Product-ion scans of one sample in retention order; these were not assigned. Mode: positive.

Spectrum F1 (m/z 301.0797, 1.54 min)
64.998 ... 21
127.112 ... 21
134.963 ... 24
138.928 ... 27
143.997 ... 22
147.113 ... 23
162.971 ... 100
163.151 ... 23
163.978 ... 25
165.014 ... 26
189.042 ... 21
208.939 ... 23
217.986 ... 21
220.922 ... 27
223.938 ... 51
225.127 ... 27
236.095 ... 25
240.989 ... 48
263.046 ... 22
299.113 ... 21
299.196 ... 28
299.220 ... 21

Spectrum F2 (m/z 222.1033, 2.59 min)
91.053 ... 25
97.967 ... 20
121.064 ... 100
131.000 ... 20
134.953 ... 24
136.951 ... 22
141.956 ... 27
143.995 ... 21
152.951 ... 47
153.954 ... 22
154.988 ... 24
155.970 ... 28
162.970 ... 41
163.072 ... 40
163.985 ... 21
175.057 ... 22
178.945 ... 61
180.127 ... 24
182.961 ... 27
184.049 ... 33
196.972 ... 20
208.951 ... 20

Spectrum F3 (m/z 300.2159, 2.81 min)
129.056 ... 29
140.143 ... 29
141.146 ... 33
148.097 ... 28
149.133 ... 33
158.114 ... 29
162.971 ... 100
173.131 ... 44
181.990 ... 35
223.939 ... 39
231.031 ... 31
235.020 ... 29
240.984 ... 40
247.095 ... 33
257.151 ... 39
257.245 ... 53
263.734 ... 31
272.072 ... 30
283.144 ... 29
285.147 ... 28
287.939 ... 34
292.192 ... 32

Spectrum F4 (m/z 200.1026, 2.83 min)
113.961 ... 35
115.980 ... 34
127.070 ... 55
134.026 ... 40
137.961 ... 49
138.102 ... 34
143.070 ... 55
145.103 ... 58
149.051 ... 39
155.052 ... 34
156.973 ... 42
157.087 ... 62
158.077 ... 42
160.977 ... 34
168.049 ... 38
170.095 ... 100
171.101 ... 60
172.106 ... 34
175.060 ... 36
179.957 ... 34
181.014 ... 47
185.114 ... 34

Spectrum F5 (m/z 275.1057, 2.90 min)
122.064 ... 32
125.066 ... 35
132.052 ... 30
148.114 ... 31
169.061 ... 29
174.996 ... 31
186.185 ... 34
187.080 ... 32
195.096 ... 43
196.099 ... 35
212.164 ... 28
215.081 ... 31
215.140 ... 31
216.078 ... 30
242.091 ... 31
248.941 ... 29
251.063 ... 32
257.128 ... 39
258.113 ... 51
260.140 ... 33
273.087 ... 41
273.145 ... 100

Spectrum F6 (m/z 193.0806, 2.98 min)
119.082 ... 50
133.959 ... 61
135.076 ... 100
135.122 ... 53
137.133 ... 50
138.057 ... 71
141.014 ... 52
145.058 ... 63
145.098 ... 54
146.064 ... 55
149.997 ... 50
151.111 ... 53
170.963 ... 64
173.095 ... 55
175.122 ... 63
178.924 ... 50
179.046 ... 58
180.065 ... 52
181.084 ... 61
190.154 ... 50
191.108 ... 95
191.157 ... 57

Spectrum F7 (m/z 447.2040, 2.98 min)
122.985 ... 73
134.100 ... 82
176.027 ... 65
187.077 ... 64
195.069 ... 67
196.102 ... 71
201.099 ... 64
205.083 ... 62
218.092 ... 70
235.096 ... 70
256.141 ... 73
259.165 ... 62
287.166 ... 61
305.166 ... 100
309.106 ... 70
310.928 ... 65
321.989 ... 91
329.141 ... 65
336.109 ... 65
351.183 ... 74
389.197 ... 64
405.217 ... 64

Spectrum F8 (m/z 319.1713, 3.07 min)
137.096 ... 39
161.134 ... 43
162.970 ... 44
185.129 ... 41
197.133 ... 48
203.140 ... 34
211.148 ... 31
213.126 ... 34
240.986 ... 64
241.152 ... 36
256.217 ... 43
260.163 ... 50
265.184 ... 33
269.188 ... 30
283.208 ... 67
284.209 ... 35
285.219 ... 40
290.080 ... 34
301.215 ... 57
302.210 ... 100
317.168 ... 52
317.211 ... 70

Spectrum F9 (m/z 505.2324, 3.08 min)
140.141 ... 79
155.002 ... 79
161.913 ... 69
221.117 ... 85
248.928 ... 69
249.136 ... 71
263.127 ... 71
273.144 ... 74
276.090 ... 92
277.096 ... 100
281.159 ... 81
287.143 ... 71
292.175 ... 84
297.062 ... 79
314.225 ... 81
318.177 ... 77
347.135 ... 92
378.150 ... 71
384.191 ... 84
405.160 ... 81
467.810 ... 74
503.265 ... 90

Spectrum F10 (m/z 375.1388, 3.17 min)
181.084 ... 51
185.126 ... 27
189.085 ... 28
215.101 ... 48
243.126 ... 27
257.153 ... 24
259.131 ... 40
261.141 ... 50
284.203 ... 25
287.159 ... 33
294.967 ... 24
299.164 ... 38
301.219 ... 25
317.189 ... 26
325.177 ... 48
327.218 ... 26
341.164 ... 28
341.208 ... 100
342.209 ... 33
343.187 ... 75
357.199 ... 64
373.195 ... 71

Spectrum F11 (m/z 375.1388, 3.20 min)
149.057 ... 40
159.072 ... 18
165.083 ... 27
181.083 ... 43
189.083 ... 20
216.113 ... 24
243.131 ... 21
255.137 ... 28
259.129 ... 47
271.163 ... 23
287.163 ... 38
315.156 ... 27
325.175 ... 45
326.176 ... 19
327.188 ... 22
341.164 ... 24
341.206 ... 75
343.187 ... 100
357.201 ... 28
359.214 ... 20
373.194 ... 81
373.258 ... 21

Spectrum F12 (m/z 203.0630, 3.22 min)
63.950 ... 34
91.051 ... 57
105.072 ... 29
107.086 ... 27
129.081 ... 27
133.097 ... 27
143.080 ... 27
145.104 ... 29
146.055 ... 29
147.138 ... 27
159.119 ... 36
160.115 ... 29
161.140 ... 32
163.013 ... 31
172.037 ... 37
174.053 ... 100
175.057 ... 28
178.124 ... 44
179.065 ... 26
180.974 ... 30
192.060 ... 28
201.162 ... 50

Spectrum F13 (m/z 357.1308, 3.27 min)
151.003 ... 42
155.084 ... 43
163.044 ... 47
177.063 ... 53
180.140 ... 80
201.085 ... 42
217.208 ... 45
219.086 ... 43
248.128 ... 41
262.227 ... 39
273.149 ... 53
277.176 ... 100
278.181 ... 78
295.059 ... 45
299.674 ... 39
323.189 ... 60
325.180 ... 62
327.187 ... 45
341.199 ... 53
355.137 ... 61
355.191 ... 47
355.278 ... 55

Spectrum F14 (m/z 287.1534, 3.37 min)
73.953 ... 33
113.096 ... 33
145.100 ... 43
199.100 ... 33
203.119 ... 38
207.098 ... 33
213.170 ... 47
215.116 ... 39
215.143 ... 36
223.166 ... 47
225.106 ... 33
229.151 ... 52
230.137 ... 41
241.163 ... 37
248.094 ... 34
249.140 ... 49
267.212 ... 75
270.117 ... 43
271.067 ... 34
271.171 ... 48
285.150 ... 33
285.216 ... 100

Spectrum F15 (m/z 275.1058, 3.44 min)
119.045 ... 22
130.993 ... 27
135.007 ... 21
157.102 ... 22
173.094 ... 43
176.077 ... 35
177.087 ... 21
179.105 ... 31
187.061 ... 21
201.133 ... 25
208.948 ... 21
210.083 ... 27
213.156 ... 25
217.082 ... 23
235.014 ... 22
237.117 ... 22
241.116 ... 33
243.132 ... 76
244.139 ... 21
255.205 ... 21
260.195 ... 24
273.144 ... 100

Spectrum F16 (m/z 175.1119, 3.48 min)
93.036 ... 4
93.962 ... 4
107.086 ... 4
115.003 ... 5
115.054 ... 4
116.059 ... 5
121.027 ... 10
122.032 ... 4
128.070 ... 4
132.005 ... 4
133.102 ... 4
149.022 ... 100
149.045 ... 11
150.027 ... 12
154.062 ... 3
158.114 ... 3
158.964 ... 6
158.996 ... 3
159.113 ... 4
164.080 ... 5
167.034 ... 4
173.128 ... 3

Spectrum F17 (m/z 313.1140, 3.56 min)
133.097 ... 20
134.972 ... 24
176.997 ... 20
187.072 ... 17
190.129 ... 18
201.150 ... 19
233.151 ... 31
234.904 ... 18
243.092 ... 25
245.078 ... 100
251.077 ... 20
257.145 ... 18
263.205 ... 19
276.120 ... 19
276.203 ... 19
277.219 ... 21
287.176 ... 22
291.020 ... 19
294.161 ... 22
297.190 ... 18
299.248 ... 18
311.217 ... 92

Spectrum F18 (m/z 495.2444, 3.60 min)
164.115 ... 8
175.109 ... 8
176.117 ... 6
226.952 ... 6
245.075 ... 11
247.133 ... 6
255.134 ... 11
256.141 ... 7
257.121 ... 6
257.147 ... 16
259.165 ... 100
260.168 ... 21
261.183 ... 23
262.189 ... 7
274.156 ... 7
275.160 ... 6
276.160 ... 6
279.134 ... 7
286.122 ... 9
304.131 ... 6
360.201 ... 7
437.244 ... 6

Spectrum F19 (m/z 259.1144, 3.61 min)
117.856 ... 23
123.113 ... 21
125.021 ... 33
130.079 ... 23
145.101 ... 25
149.136 ... 25
160.919 ... 25
161.130 ... 34
167.103 ... 27
174.131 ... 21
178.956 ... 24
183.112 ... 21
198.141 ... 21
200.082 ... 26
201.162 ... 21
203.104 ... 22
212.994 ... 25
219.183 ... 25
257.101 ... 43
257.149 ... 100
257.263 ... 24
257.301 ... 22

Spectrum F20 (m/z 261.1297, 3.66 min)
107.082 ... 15
133.094 ... 14
142.080 ... 12
143.085 ... 11
157.041 ... 14
157.103 ... 11
171.114 ... 14
174.097 ... 13
185.131 ... 11
203.190 ... 13
207.028 ... 11
209.094 ... 17
210.120 ... 13
220.964 ... 11
224.047 ... 12
228.095 ... 13
229.115 ... 11
235.096 ... 11
259.132 ... 42
259.165 ... 100
259.284 ... 14
261.132 ... 68

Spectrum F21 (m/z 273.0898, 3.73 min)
121.106 ... 61
122.102 ... 57
125.061 ... 48
137.089 ... 48
142.139 ... 64
159.117 ... 55
167.042 ... 59
171.117 ... 48
175.115 ... 61
175.144 ... 56
187.151 ... 54
188.116 ... 47
193.122 ... 51
194.076 ... 63
196.992 ... 59
243.953 ... 51
247.127 ... 100
255.133 ... 51
271.121 ... 90
271.191 ... 71
271.236 ... 55
271.258 ... 52

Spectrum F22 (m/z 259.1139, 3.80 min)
95.088 ... 12
119.085 ... 10
120.092 ... 16
123.117 ... 13
134.998 ... 10
135.102 ... 11
136.089 ... 14
141.118 ... 10
143.030 ... 11
147.117 ... 10
161.025 ... 11
162.108 ... 10
181.114 ... 13
215.102 ... 20
219.166 ... 11
225.160 ... 10
227.095 ... 12
241.027 ... 11
254.240 ... 14
257.096 ... 23
257.150 ... 100
257.241 ... 17

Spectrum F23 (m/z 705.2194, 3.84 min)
135.000 ... 8
158.971 ... 7
190.086 ... 7
212.078 ... 8
226.961 ... 8
231.140 ... 8
289.142 ... 7
293.135 ... 7
293.172 ... 7
313.160 ... 7
349.076 ... 7
364.208 ... 8
377.180 ... 7
424.843 ... 7
434.855 ... 8
437.192 ... 100
438.192 ... 40
438.252 ... 9
439.190 ... 15
453.161 ... 9
473.218 ... 7
615.281 ... 7

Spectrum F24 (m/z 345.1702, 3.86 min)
71.034 ... 24
121.099 ... 18
139.072 ... 16
141.026 ... 19
178.090 ... 20
190.097 ... 17
205.026 ... 17
208.135 ... 19
225.019 ... 17
242.156 ... 20
247.130 ... 17
255.171 ... 29
259.127 ... 37
283.175 ... 18
298.086 ... 18
303.140 ... 19
304.159 ... 17
313.189 ... 18
321.109 ... 17
328.174 ... 20
343.222 ... 100
343.309 ... 19

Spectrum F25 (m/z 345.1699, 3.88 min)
109.098 ... 20
136.975 ... 12
146.073 ... 14
163.034 ... 11
185.031 ... 21
229.122 ... 11
239.113 ... 13
259.166 ... 16
261.150 ... 26
267.138 ... 13
284.949 ... 12
289.130 ... 14
293.899 ... 11
300.205 ... 16
303.226 ... 12
314.179 ... 17
317.166 ... 18
318.074 ... 12
323.076 ... 13
341.202 ... 25
343.152 ... 20
343.221 ... 100

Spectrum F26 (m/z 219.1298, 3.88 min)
98.975 ... 5
105.068 ... 16
109.063 ... 5
112.041 ... 7
119.084 ... 13
123.113 ... 5
130.077 ... 5
132.994 ... 5
133.103 ... 8
137.093 ... 6
148.088 ... 5
159.114 ... 6
160.092 ... 5
161.131 ... 100
167.001 ... 5
178.948 ... 6
179.964 ... 5
193.197 ... 6
199.112 ... 5
201.122 ... 6
201.160 ... 9
217.102 ... 14

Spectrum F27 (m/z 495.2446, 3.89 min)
155.997 ... 6
185.052 ... 6
189.132 ... 9
230.977 ... 8
239.184 ... 6
255.136 ... 7
257.151 ... 11
258.159 ... 6
258.973 ... 6
259.165 ... 100
260.167 ... 16
261.178 ... 6
288.973 ... 7
295.135 ... 6
301.134 ... 6
306.112 ... 7
344.142 ... 7
386.046 ... 8
399.274 ... 7
415.272 ... 6
476.305 ... 6
481.260 ... 6

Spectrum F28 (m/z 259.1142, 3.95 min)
107.084 ... 8
109.066 ... 6
123.078 ... 6
159.114 ... 9
163.153 ... 6
167.110 ... 6
178.940 ... 5
179.142 ... 6
189.166 ... 9
197.973 ... 9
199.152 ... 8
201.164 ... 9
207.180 ... 6
210.103 ... 6
210.123 ... 6
217.155 ... 6
221.113 ... 9
243.131 ... 7
248.097 ... 7
257.097 ... 11
257.150 ... 100
257.254 ... 6

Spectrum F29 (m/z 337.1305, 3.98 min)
125.023 ... 21
145.102 ... 20
147.080 ... 30
147.115 ... 27
149.097 ... 23
149.133 ... 20
173.127 ... 21
201.166 ... 20
202.054 ... 19
227.137 ... 19
231.174 ... 37
257.149 ... 95
258.153 ... 25
259.167 ... 100
259.206 ... 22
261.178 ... 24
283.205 ... 23
299.196 ... 36
317.205 ... 26
319.213 ... 31
335.184 ... 41
335.214 ... 38

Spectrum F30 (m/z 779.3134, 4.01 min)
205.080 ... 8
266.151 ... 7
298.158 ... 8
303.152 ... 9
326.231 ... 8
355.148 ... 7
358.101 ... 8
369.206 ... 14
370.201 ... 21
385.233 ... 7
389.942 ... 7
391.236 ... 7
401.230 ... 100
401.277 ... 13
402.229 ... 36
407.033 ... 7
462.313 ... 7
509.306 ... 8
521.226 ... 7
583.410 ... 8
626.606 ... 8
733.392 ... 8

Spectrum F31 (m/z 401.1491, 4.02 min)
115.999 ... 10
124.026 ... 11
151.823 ... 10
167.104 ... 11
207.100 ... 15
266.992 ... 11
271.167 ... 15
283.169 ... 13
303.154 ... 24
304.154 ... 15
314.179 ... 11
315.188 ... 14
321.997 ... 11
325.222 ... 17
342.212 ... 16
346.177 ... 12
358.146 ... 10
369.202 ... 100
370.202 ... 29
381.211 ... 17
383.217 ... 21
399.217 ... 23

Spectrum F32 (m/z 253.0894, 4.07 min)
118.001 ... 45
123.118 ... 100
131.087 ... 60
135.117 ... 82
145.101 ... 76
157.098 ... 43
163.107 ... 62
183.084 ... 43
195.094 ... 45
197.131 ... 50
209.143 ... 48
212.109 ... 54
214.174 ... 44
215.147 ... 43
219.171 ... 79
220.174 ... 44
233.148 ... 72
234.159 ... 47
236.939 ... 44
243.986 ... 60
249.148 ... 43
251.159 ... 44

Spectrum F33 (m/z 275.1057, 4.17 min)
125.059 ... 5
159.119 ... 6
161.827 ... 5
183.127 ... 5
192.944 ... 9
204.935 ... 5
207.134 ... 6
211.099 ... 6
214.144 ... 8
232.123 ... 6
235.129 ... 100
236.133 ... 15
242.134 ... 6
243.108 ... 5
250.132 ... 5
252.095 ... 6
253.139 ... 8
255.097 ... 5
257.151 ... 6
259.143 ... 5
262.147 ... 5
273.215 ... 7

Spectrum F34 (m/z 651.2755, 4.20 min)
188.121 ... 10
259.169 ... 7
281.997 ... 8
302.187 ... 8
305.168 ... 7
307.318 ... 9
312.203 ... 9
317.155 ... 8
319.150 ... 9
335.179 ... 22
337.197 ... 100
338.199 ... 43
339.203 ... 8
341.201 ... 11
344.232 ... 9
346.239 ... 9
347.212 ... 7
363.225 ... 9
415.285 ... 8
600.216 ... 8
619.398 ... 8
649.415 ... 8

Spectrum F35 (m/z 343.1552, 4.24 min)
171.117 ... 16
174.100 ... 18
177.999 ... 20
190.995 ... 16
192.077 ... 16
199.108 ... 15
207.065 ... 16
211.140 ... 31
215.143 ... 15
228.137 ... 15
263.208 ... 15
275.163 ... 15
283.161 ... 16
293.830 ... 18
301.143 ... 15
305.164 ... 25
310.735 ... 18
323.298 ... 15
326.217 ... 23
340.350 ... 17
341.207 ... 100
341.263 ... 21

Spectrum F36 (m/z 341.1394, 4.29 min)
121.053 ... 59
123.115 ... 58
129.056 ... 64
191.113 ... 76
213.099 ... 56
214.087 ... 56
239.137 ... 98
247.167 ... 56
260.166 ... 80
261.182 ... 60
270.122 ... 60
291.203 ... 56
291.692 ... 78
295.880 ... 55
300.778 ... 55
301.137 ... 79
301.168 ... 100
301.696 ... 62
305.169 ... 55
309.054 ... 64
315.885 ... 60
339.061 ... 57

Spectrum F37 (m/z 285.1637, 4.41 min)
105.068 ... 41
106.076 ... 26
124.122 ... 26
137.134 ... 23
143.088 ... 25
149.132 ... 33
157.099 ... 34
159.117 ... 39
161.096 ... 35
169.100 ... 34
187.148 ... 44
197.127 ... 33
198.150 ... 24
199.146 ... 35
200.152 ... 27
216.144 ... 27
225.166 ... 40
243.203 ... 27
267.210 ... 100
268.220 ... 26
269.225 ... 95
283.205 ... 31

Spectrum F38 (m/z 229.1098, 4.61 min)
111.041 ... 44
115.967 ... 59
137.130 ... 51
145.105 ... 42
145.931 ... 44
145.955 ... 51
147.116 ... 52
153.037 ... 52
153.066 ... 44
158.119 ... 55
158.959 ... 67
171.116 ... 37
173.103 ... 63
186.955 ... 100
187.148 ... 70
189.110 ... 41
196.127 ... 53
201.099 ... 49
205.094 ... 50
211.064 ... 59
219.101 ... 44
227.187 ... 64

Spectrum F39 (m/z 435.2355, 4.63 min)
229.156 ... 100
230.158 ... 15
247.166 ... 11
248.171 ... 2

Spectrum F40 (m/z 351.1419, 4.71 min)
136.971 ... 6
144.906 ... 6
147.082 ... 6
149.094 ... 6
171.106 ... 6
189.962 ... 6
205.009 ... 8
211.794 ... 6
230.959 ... 7
233.117 ... 6
257.148 ... 7
261.184 ... 7
269.220 ... 6
273.181 ... 19
313.215 ... 6
317.113 ... 6
320.684 ... 6
327.145 ... 6
332.214 ... 6
337.036 ... 6
337.215 ... 6
349.194 ... 100

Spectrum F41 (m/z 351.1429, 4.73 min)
132.985 ... 10
135.003 ... 11
135.116 ... 12
145.067 ... 11
163.115 ... 18
168.072 ... 10
179.087 ... 14
227.147 ... 11
273.178 ... 12
275.159 ... 21
287.106 ... 10
288.023 ... 10
291.095 ... 11
291.179 ... 10
305.163 ... 12
309.149 ... 12
311.158 ... 12
313.213 ... 24
317.185 ... 12
332.098 ... 11
349.193 ... 100
349.274 ... 10

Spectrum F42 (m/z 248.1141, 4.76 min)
121.099 ... 26
123.122 ... 19
136.072 ... 26
136.133 ... 17
138.055 ... 19
140.075 ... 16
152.069 ... 16
160.112 ... 16
161.096 ... 33
166.085 ... 40
167.085 ... 17
174.089 ... 28
178.086 ... 49
179.088 ... 26
180.102 ... 28
189.118 ... 17
192.101 ... 48
201.104 ... 18
209.100 ... 17
213.127 ... 27
230.154 ... 50
231.136 ... 100

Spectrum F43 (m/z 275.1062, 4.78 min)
51.031 ... 21
103.050 ... 21
107.085 ... 20
121.101 ... 19
135.115 ... 22
157.101 ... 22
170.106 ... 22
173.135 ... 20
183.125 ... 23
193.984 ... 26
197.116 ... 24
215.169 ... 34
219.997 ... 21
222.142 ... 21
248.942 ... 21
250.069 ... 24
257.774 ... 22
264.106 ... 26
264.921 ... 24
273.087 ... 37
273.145 ... 100
273.180 ... 34

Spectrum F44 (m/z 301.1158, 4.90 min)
107.083 ... 34
119.085 ... 57
121.099 ... 46
123.117 ... 31
133.098 ... 45
159.115 ... 29
163.148 ... 33
173.130 ... 30
183.119 ... 33
187.149 ... 34
197.128 ... 42
225.159 ... 26
229.153 ... 26
241.154 ... 72
252.154 ... 25
258.232 ... 31
259.169 ... 62
267.210 ... 39
269.225 ... 27
285.217 ... 100
286.223 ... 65
299.160 ... 26

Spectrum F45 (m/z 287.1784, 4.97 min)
111.080 ... 37
121.102 ... 43
133.104 ... 46
145.098 ... 54
149.129 ... 31
159.114 ... 40
161.133 ... 57
163.148 ... 48
173.131 ... 41
187.144 ... 37
199.152 ... 34
203.133 ... 34
203.176 ... 45
229.153 ... 40
231.180 ... 30
243.213 ... 45
249.143 ... 59
267.209 ... 38
269.227 ... 100
271.237 ... 35
285.220 ... 55
285.275 ... 40

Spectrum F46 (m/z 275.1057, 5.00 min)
135.079 ... 39
142.075 ... 45
147.010 ... 42
185.115 ... 59
190.129 ... 41
194.015 ... 41
199.149 ... 44
208.957 ... 41
215.145 ... 45
216.098 ... 41
219.174 ... 44
221.117 ... 89
231.135 ... 86
233.102 ... 53
243.102 ... 47
244.120 ... 45
245.110 ... 41
255.200 ... 45
256.265 ... 42
273.088 ... 40
273.144 ... 100
273.182 ... 84

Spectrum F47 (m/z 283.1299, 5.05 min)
131.079 ... 65
149.136 ... 71
164.998 ... 60
171.140 ... 57
173.129 ... 56
187.107 ... 59
201.138 ... 59
202.136 ... 59
207.174 ... 100
213.156 ... 56
224.154 ... 59
227.143 ... 64
227.170 ... 69
230.052 ... 79
233.156 ... 72
240.070 ... 57
243.216 ... 64
255.088 ... 59
263.088 ... 56
266.147 ... 59
267.209 ... 76
281.142 ... 59

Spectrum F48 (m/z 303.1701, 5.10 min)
109.097 ... 23
119.087 ... 27
145.098 ... 23
147.115 ... 23
149.130 ... 25
159.115 ... 20
163.143 ... 20
175.106 ... 23
187.147 ... 28
189.161 ... 20
199.150 ... 24
225.163 ... 24
227.177 ... 19
241.152 ... 33
243.175 ... 42
257.227 ... 19
259.204 ... 23
267.208 ... 36
285.219 ... 100
286.223 ... 23
287.232 ... 23
301.176 ... 27

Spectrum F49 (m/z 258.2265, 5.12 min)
91.051 ... 31
93.073 ... 45
103.070 ... 37
109.105 ... 33
119.077 ... 32
123.044 ... 31
134.979 ... 37
147.118 ... 33
151.110 ... 40
157.100 ... 31
173.130 ... 53
181.078 ... 32
183.119 ... 34
189.022 ... 42
201.162 ... 51
204.137 ... 100
218.973 ... 34
224.148 ... 41
240.292 ... 32
241.148 ... 33
256.261 ... 54
258.229 ... 38

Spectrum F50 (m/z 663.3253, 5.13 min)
204.118 ... 6
224.154 ... 6
225.055 ... 6
250.069 ... 7
266.134 ... 6
301.171 ... 6
311.198 ... 8
326.211 ... 10
327.230 ... 7
336.182 ... 6
341.206 ... 21
341.298 ... 6
343.222 ... 100
344.224 ... 26
345.234 ... 10
351.215 ... 7
352.222 ... 5
359.224 ... 9
362.009 ... 6
631.431 ... 6
632.271 ... 6
661.436 ... 7

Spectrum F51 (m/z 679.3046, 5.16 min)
119.084 ... 10
136.119 ... 9
161.058 ... 10
218.238 ... 9
225.906 ... 9
313.156 ... 10
319.178 ... 14
325.146 ... 10
341.132 ... 9
344.217 ... 11
351.211 ... 100
352.216 ... 11
353.222 ... 13
356.190 ... 8
357.167 ... 9
359.217 ... 13
360.215 ... 10
378.235 ... 8
401.222 ... 11
404.999 ... 8
408.869 ... 11
491.056 ... 8

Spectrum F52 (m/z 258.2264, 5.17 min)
94.066 ... 58
139.106 ... 71
157.100 ... 61
160.127 ... 57
174.141 ... 72
178.060 ... 62
183.114 ... 58
185.130 ... 59
187.148 ... 57
187.169 ... 61
190.165 ... 62
204.138 ... 58
207.171 ... 62
213.061 ... 74
230.251 ... 58
239.183 ... 77
240.184 ... 71
241.021 ... 65
241.207 ... 93
256.207 ... 74
256.265 ... 78
256.298 ... 100

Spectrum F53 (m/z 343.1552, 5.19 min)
119.088 ... 11
123.122 ... 12
142.077 ... 13
152.056 ... 11
189.157 ... 15
202.170 ... 12
204.121 ... 14
206.233 ... 14
251.045 ... 12
251.160 ... 19
253.153 ... 12
283.175 ... 12
285.219 ... 18
302.672 ... 12
311.193 ... 28
322.704 ... 11
325.215 ... 14
326.220 ... 12
327.075 ... 15
327.199 ... 18
336.718 ... 12
341.205 ... 100

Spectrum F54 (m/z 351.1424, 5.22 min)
125.003 ... 12
140.040 ... 13
148.119 ... 14
163.118 ... 13
177.058 ... 12
189.127 ... 12
203.101 ... 22
214.918 ... 12
227.030 ... 12
244.204 ... 13
263.928 ... 11
275.160 ... 11
286.196 ... 12
288.953 ... 13
299.189 ... 14
301.932 ... 16
304.215 ... 11
308.096 ... 12
311.233 ... 12
349.060 ... 100
349.180 ... 37
349.244 ... 39

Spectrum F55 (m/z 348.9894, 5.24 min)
128.061 ... 51
135.074 ... 51
151.108 ... 54
160.160 ... 71
165.091 ... 53
207.051 ... 57
208.115 ... 59
234.943 ... 56
238.950 ... 67
256.096 ... 55
265.262 ... 56
267.164 ... 57
273.179 ... 99
280.092 ... 58
289.190 ... 58
305.135 ... 55
326.691 ... 61
328.698 ... 55
329.127 ... 66
338.199 ... 61
347.183 ... 95
347.248 ... 100

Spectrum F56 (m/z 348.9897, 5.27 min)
125.063 ... 61
147.952 ... 61
159.079 ... 65
163.082 ... 61
167.103 ... 70
187.085 ... 66
191.096 ... 67
198.954 ... 65
231.137 ... 67
261.120 ... 65
262.105 ... 62
273.147 ... 66
273.178 ... 100
288.165 ... 61
289.129 ... 63
289.213 ... 59
289.995 ... 66
292.015 ... 65
295.141 ... 63
330.084 ... 67
333.866 ... 63
347.210 ... 73

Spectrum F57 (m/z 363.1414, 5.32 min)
105.072 ... 36
137.096 ... 37
162.044 ... 43
217.193 ... 35
227.143 ... 35
230.095 ... 33
231.022 ... 43
254.294 ... 34
283.194 ... 36
285.146 ... 71
286.145 ... 51
287.157 ... 100
302.211 ... 35
303.104 ... 43
305.134 ... 45
339.162 ... 39
342.214 ... 34
343.235 ... 35
345.187 ... 42
361.153 ... 36
361.197 ... 39
361.229 ... 57

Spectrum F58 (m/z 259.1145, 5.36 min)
123.133 ... 42
129.087 ... 38
141.068 ... 36
145.038 ... 52
145.060 ... 34
145.105 ... 42
147.115 ... 39
159.117 ... 33
179.962 ... 64
181.081 ... 36
187.014 ... 41
189.105 ... 42
203.144 ... 70
211.116 ... 36
232.034 ... 34
233.116 ... 43
239.139 ... 47
241.203 ... 41
243.213 ... 36
257.099 ... 64
257.149 ... 100
257.258 ... 39

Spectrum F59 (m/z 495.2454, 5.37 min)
257.146 ... 6
257.190 ... 2
258.282 ... 3
258.836 ... 2
259.165 ... 100
260.169 ... 17
261.171 ... 4
275.126 ... 2
277.175 ... 15
344.832 ... 2
386.441 ... 3
477.217 ... 2
493.268 ... 2

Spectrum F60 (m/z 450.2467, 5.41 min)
146.071 ... 3
158.934 ... 3
213.140 ... 3
214.094 ... 3
226.956 ... 2
261.104 ... 3
272.144 ... 3
294.175 ... 3
321.141 ... 3
330.953 ... 3
334.161 ... 3
348.233 ... 4
351.856 ... 3
360.229 ... 4
365.227 ... 3
404.333 ... 8
431.762 ... 3
432.325 ... 100
433.328 ... 40
434.332 ... 9
448.151 ... 3
448.387 ... 3

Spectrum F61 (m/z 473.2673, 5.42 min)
87.089 ... 5
93.069 ... 5
95.083 ... 6
109.100 ... 5
121.098 ... 8
137.092 ... 6
141.089 ... 4
153.092 ... 4
155.106 ... 4
159.117 ... 4
171.117 ... 5
177.163 ... 5
191.179 ... 21
192.186 ... 4
219.168 ... 11
231.126 ... 5
235.177 ... 7
237.184 ... 100
238.186 ... 26
239.189 ... 13
260.173 ... 5
287.923 ... 4

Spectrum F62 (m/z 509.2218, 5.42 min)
171.117 ... 5
175.028 ... 3
214.123 ... 3
239.141 ... 3
258.945 ... 3
259.165 ... 100
260.169 ... 25
261.170 ... 4
269.175 ... 3
273.146 ... 6
273.182 ... 7
275.140 ... 27
276.143 ... 3
277.177 ... 13
278.186 ... 4
288.919 ... 3
294.192 ... 3
327.195 ... 3
366.228 ... 3
381.227 ... 3
388.235 ... 3
443.253 ... 3

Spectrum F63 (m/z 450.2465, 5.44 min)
296.124 ... 2
404.329 ... 3
417.304 ... 4
418.303 ... 2
432.325 ... 100
433.329 ... 34
434.329 ... 6

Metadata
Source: Cyanobacteria
Acquired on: maXis
Preparation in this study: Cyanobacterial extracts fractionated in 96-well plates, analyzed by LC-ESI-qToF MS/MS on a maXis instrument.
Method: LC-ESI-qToF MS/MS, maXis
Dataset: Cyanobacteria
MassIVE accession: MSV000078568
